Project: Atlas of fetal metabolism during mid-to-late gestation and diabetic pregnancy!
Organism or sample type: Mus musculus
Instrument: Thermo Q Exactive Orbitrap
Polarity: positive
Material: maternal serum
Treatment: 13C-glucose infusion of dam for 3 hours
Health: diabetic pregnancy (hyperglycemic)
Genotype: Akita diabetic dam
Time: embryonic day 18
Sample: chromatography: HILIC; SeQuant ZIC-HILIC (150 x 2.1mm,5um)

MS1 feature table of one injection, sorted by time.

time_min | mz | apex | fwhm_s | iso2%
7.95 | 420.1082 | 3.3e5 | 18 | -
7.95 | 315.1337 | 3.1e5 | 19 | -
7.95 | 376.0630 | 2.6e5 | 24 | -
7.95 | 810.1208 | 2.5e5 | 12 | -
7.95 | 649.0955 | 2.4e5 | 15 | -
7.95 | 499.0579 | 1.9e5 | 21 | -
7.95 | 247.0916 | 1.8e5 | 27 | -
7.95 | 331.0114 | 1.4e5 | 20 | -
7.95 | 71.7890 | 1.2e5 | 15 | -
7.95 | 88.0386 | 1.2e5 | 27 | -
7.95 | 348.0696 | 9.7e4 | 21 | -
7.95 | 313.1747 | 6.9e4 | 28 | -
7.95 | 478.0962 | 6.6e4 | 15 | -
7.95 | 238.0914 | 6.3e4 | 57 | -
7.95 | 77.8009 | 5.9e4 | 15 | -
7.95 | 119.0895 | 4.8e4 | 121 | -
8.00 | 637.1137 | 3.0e5 | 15 | -
8.00 | 607.1559 | 2.5e5 | 21 | -
8.00 | 480.0842 | 1.9e5 | 15 | -
8.00 | 222.0786 | 1.7e5 | 21 | -
8.00 | 506.1388 | 1.6e5 | 15 | -
8.00 | 803.1329 | 1.6e5 | 12 | -
8.00 | 332.0925 | 1.4e5 | 21 | -
8.00 | 802.1321 | 1.3e5 | 15 | -
8.00 | 495.1290 | 1.2e5 | 24 | -
8.00 | 602.1324 | 9.7e4 | 21 | -
8.00 | 116.1069 | 7.3e4 | 33 | -
8.00 | 114.0549 | 6.6e4 | 31 | -
8.00 | 73.5244 | 5.5e4 | 15 | -
8.00 | 158.1172 | 4.1e4 | 109 | -
8.05 | 293.1188 | 3.8e5 | 33 | -
8.05 | 175.1072 | 3.6e5 | 27 | -
8.05 | 239.1381 | 3.4e5 | 195 | -
8.05 | 943.1842 | 2.3e5 | 19 | 78
8.05 | 78.7658 | 1.8e5 | 21 | -
8.05 | 316.1277 | 1.5e5 | 22 | -
8.05 | 294.2306 | 1.4e5 | 21 | -
8.05 | 76.0397 | 1.4e5 | 40 | -
8.05 | 176.1632 | 1.3e5 | 25 | -
8.05 | 315.0361 | 1.2e5 | 16 | -
8.05 | 629.6259 | 1.1e5 | 16 | -
8.05 | 376.0817 | 9.1e4 | 12 | -
8.05 | 293.1752 | 8.9e4 | 16 | -
8.05 | 317.1233 | 8.5e4 | 22 | -
8.10 | 337.0482 | 3.3e5 | 25 | -
8.10 | 490.1613 | 1.8e5 | 19 | -
8.10 | 374.1031 | 1.5e5 | 19 | -
8.10 | 371.0741 | 1.5e5 | 31 | -
8.10 | 176.0756 | 1.3e5 | 31 | -
8.10 | 164.0913 | 9.0e4 | 34 | -
8.10 | 168.0432 | 6.9e4 | 25 | -
8.10 | 123.0401 | 5.5e4 | 22 | -
8.10 | 220.0808 | 5.5e4 | 31 | -
8.15 | 346.0083 | 2.8e5 | 25 | -
8.15 | 384.1133 | 2.0e5 | 19 | -
8.15 | 315.2089 | 1.9e5 | 22 | -
8.15 | 177.0996 | 1.6e5 | 22 | -
8.15 | 256.1644 | 9.8e4 | 195 | -
8.15 | 246.1440 | 7.2e4 | 16 | -
8.15 | 212.0834 | 6.8e4 | 42 | -
8.15 | 363.0340 | 6.0e4 | 16 | -
8.15 | 256.2626 | 3.6e4 | 89 | -
8.15 | 257.1489 | 3.1e4 | 41 | -
8.21 | 334.0813 | 1.9e5 | 38 | -
8.21 | 179.1126 | 1.9e5 | 25 | -
8.21 | 176.1277 | 1.7e5 | 22 | -
8.21 | 113.0709 | 1.3e5 | 22 | -
8.21 | 176.0935 | 8.5e4 | 22 | -
8.21 | 180.1158 | 5.1e4 | 19 | -
8.21 | 161.0916 | 4.6e4 | 19 | -
8.21 | 617.1774 | 3.5e4 | 38 | -
8.26 | 356.0081 | 2.2e5 | 19 | -
8.26 | 176.0948 | 8.8e4 | 12 | -
8.26 | 158.0444 | 8.3e4 | 25 | -
8.26 | 669.0695 | 7.9e4 | 34 | 68
8.26 | 504.1842 | 7.5e4 | 28 | -
8.26 | 213.0936 | 6.4e4 | 80 | -
8.26 | 310.0202 | 5.5e4 | 12 | -
8.26 | 88.1124 | 4.3e4 | 22 | -
8.26 | 685.0456 | 3.9e4 | 12 | -
8.26 | 125.0708 | 3.5e4 | 32 | -
8.26 | 147.0700 | 3.5e4 | 16 | -
8.26 | 473.0083 | 3.5e4 | 35 | -
8.31 | 360.1487 | 2.5e5 | 47 | -
8.31 | 145.0491 | 1.8e5 | 22 | -
8.31 | 235.0506 | 1.3e5 | 22 | -
8.31 | 310.1121 | 9.4e4 | 22 | -
8.31 | 366.1687 | 5.6e4 | 25 | -
8.31 | 245.1125 | 5.5e4 | 19 | -
8.31 | 212.1030 | 5.0e4 | 38 | -
8.31 | 144.9818 | 3.1e4 | 32 | -
8.36 | 279.1281 | 1.5e5 | 22 | -
8.36 | 234.9961 | 1.5e5 | 22 | -
8.36 | 235.1304 | 1.2e5 | 22 | -
8.36 | 146.0266 | 1.2e5 | 25 | -
8.36 | 235.0794 | 1.0e5 | 19 | -
8.36 | 235.1041 | 9.1e4 | 19 | -
8.36 | 212.1050 | 8.2e4 | 45 | -
8.36 | 190.0468 | 7.0e4 | 19 | -
8.36 | 429.9783 | 5.7e4 | 48 | -
